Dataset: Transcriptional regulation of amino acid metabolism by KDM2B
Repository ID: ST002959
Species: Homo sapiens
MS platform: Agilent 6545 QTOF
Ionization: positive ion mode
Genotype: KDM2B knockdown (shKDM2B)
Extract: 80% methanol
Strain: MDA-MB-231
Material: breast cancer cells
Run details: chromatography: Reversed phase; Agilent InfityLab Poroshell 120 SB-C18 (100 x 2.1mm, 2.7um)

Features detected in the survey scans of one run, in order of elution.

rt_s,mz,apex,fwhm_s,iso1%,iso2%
1109,120.9792,1.1e6,72,-,-
1109,153.0049,5.7e5,38,-,-
1109,118.1226,4.0e5,36,-,-
1109,213.1842,2.9e5,5,-,-
1109,953.8705,2.4e5,19,-,-
1109,111.0804,2.0e5,7,-,-
1109,176.1429,1.8e5,24,-,-
1110,125.9861,6.0e5,32,-,-
1110,89.1158,5.2e5,21,-,-
1110,256.2263,3.0e5,10,-,-
1110,374.3257,2.7e5,7,-,-
1110,158.0122,1.4e6,36,-,-
1110,938.8525,3.0e5,19,-,-
1110,951.8696,2.4e5,9,-,-
1110,470.4368,2.4e5,5,-,-
1110,415.4226,1.7e5,7,-,-
1110,593.4959,1.7e5,5,-,-
1111,150.0151,6.0e5,34,-,-
1111,190.0380,2.6e5,24,-,-
1111,235.1799,2.5e5,8,-,-
1111,183.1010,2.3e5,11,-,-
1111,246.9433,1.8e5,17,-,-
1111,299.2572,1.7e5,10,-,-
1112,331.2480,2.4e5,4,-,-
1113,937.8548,1.8e5,10,-,-
1113,313.2725,1.7e5,8,-,-
1113,952.8683,3.8e5,26,-,-
1113,474.4488,3.2e5,21,-,-
1113,83.0608,2.8e5,19,-,-
1114,135.0325,6.5e5,8,-,-
1114,174.9876,3.9e5,25,-,-
1114,519.4588,3.1e5,15,-,-
1114,290.1587,1.8e5,21,-,-
1115,163.1325,1.9e5,8,-,-
1116,103.0068,4.9e5,36,-,-
1116,194.1170,3.9e5,27,-,-
1117,313.1429,2.1e5,26,-,-
1117,262.9150,1.3e6,35,-,-
1117,517.4611,4.3e5,34,-,-
1118,327.0074,3.4e5,38,-,-
